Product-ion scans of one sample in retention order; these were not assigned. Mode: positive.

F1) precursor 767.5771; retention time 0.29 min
80.9480 = 999
254.8237 = 510
256.8208 = 439
82.9450 = 323
196.8656 = 318
198.8627 = 256
191.0406 = 196
258.8182 = 179
138.9068 = 105
135.0031 = 93
203.0530 = 85
374.7343 = 72
200.8596 = 67
140.9039 = 51

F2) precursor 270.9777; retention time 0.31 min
135.0031 = 999
80.9480 = 316
104.9925 = 178
82.9451 = 91
234.9815 = 71
96.9219 = 58
212.9998 = 45
116.9925 = 39
136.0065 = 39
203.0532 = 32
214.0065 = 31
165.0136 = 30
90.9767 = 29
212.9749 = 16

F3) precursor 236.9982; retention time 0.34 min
132.9875 = 999
236.9982 = 264
103.0131 = 234
147.0031 = 105
62.9822 = 103
176.0660 = 88
156.9873 = 54
131.0084 = 42
133.9909 = 32
80.9481 = 31
218.9878 = 24
90.9767 = 24
174.9979 = 24
169.9859 = 14

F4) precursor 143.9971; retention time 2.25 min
84.9598 = 999
100.1121 = 239
114.1154 = 159
102.9704 = 130
121.9664 = 51
72.0811 = 47
120.0238 = 38
122.0194 = 34
120.9810 = 32
56.9653 = 20
125.9864 = 20
85.0761 = 18
143.9970 = 15
116.9721 = 13

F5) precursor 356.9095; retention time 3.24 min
90.9767 = 999
220.9347 = 666
288.9221 = 258
195.9680 = 55
291.0274 = 53
292.8712 = 50
313.0398 = 45
55.9568 = 39

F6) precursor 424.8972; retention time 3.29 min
90.9767 = 999
220.9346 = 441
288.9219 = 353
235.9634 = 65
268.7765 = 62
80.9482 = 62
263.1786 = 55
226.9521 = 55

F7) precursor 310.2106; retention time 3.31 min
250.1777 = 999
85.0285 = 177
251.1811 = 158
251.1271 = 26
200.8493 = 23
222.8953 = 22
179.0011 = 19
112.9447 = 19
90.9768 = 19
174.1946 = 19
54.8965 = 15

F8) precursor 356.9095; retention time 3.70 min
90.9767 = 999
220.9345 = 545
288.9220 = 231
308.8126 = 46
321.1862 = 43
152.1676 = 39
225.7836 = 37
76.8737 = 35
144.9650 = 34
159.2068 = 33
81.0599 = 31
57.0838 = 24

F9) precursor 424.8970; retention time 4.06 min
90.9767 = 999
220.9345 = 557
288.9215 = 290
101.0598 = 223
80.9481 = 120
91.8907 = 42
105.9170 = 40
126.9607 = 40
123.8315 = 38
52.8970 = 33
54.9812 = 32
54.0809 = 31

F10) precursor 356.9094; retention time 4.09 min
90.9767 = 999
220.9347 = 756
288.9222 = 331
80.9480 = 59
149.8760 = 37
81.0701 = 36
80.8889 = 32
162.1695 = 30
64.0003 = 29
68.0536 = 29

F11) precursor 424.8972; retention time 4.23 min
90.9767 = 999
220.9347 = 691
288.9221 = 289
91.8907 = 67
268.8921 = 48
135.8203 = 47
372.1420 = 47
278.2120 = 44
413.8640 = 40
158.9632 = 39
103.0603 = 38
120.0288 = 36
106.0865 = 35
58.9765 = 32

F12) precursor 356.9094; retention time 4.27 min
90.9767 = 999
220.9348 = 714
288.9219 = 314
80.9481 = 57
74.0967 = 40
203.0955 = 32
60.9331 = 31
227.7636 = 31
185.0837 = 29
344.7719 = 29
228.1703 = 28
126.9544 = 27
160.1091 = 27
114.9795 = 25

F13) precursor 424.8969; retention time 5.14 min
90.9767 = 999
220.9347 = 635
288.9218 = 271
286.8068 = 42
398.3812 = 38
384.4398 = 37
91.8905 = 37
210.1849 = 36
286.7923 = 35
79.0975 = 34
340.9761 = 34
77.1023 = 32
265.1723 = 31
80.9483 = 27

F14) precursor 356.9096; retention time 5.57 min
90.9767 = 999
220.9346 = 697
288.9219 = 292
91.8923 = 75
121.0649 = 57
104.0349 = 45
227.1277 = 40
121.1014 = 40
165.0912 = 37
303.0945 = 34
105.8899 = 33
74.8843 = 31
66.9501 = 26

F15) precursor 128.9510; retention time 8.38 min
87.0041 = 999
113.9639 = 522
77.9990 = 136
86.0065 = 72
96.0094 = 71
88.9526 = 61
111.9685 = 44
112.9669 = 40
87.0554 = 32
98.0136 = 21
110.0203 = 17
60.0448 = 16
77.0014 = 11
86.9558 = 10

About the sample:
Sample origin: Homo sapiens
Mass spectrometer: Q Exactive
This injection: material: serum
Study: U19 T1000 Serum Untargeted Metabolomics
Keywords: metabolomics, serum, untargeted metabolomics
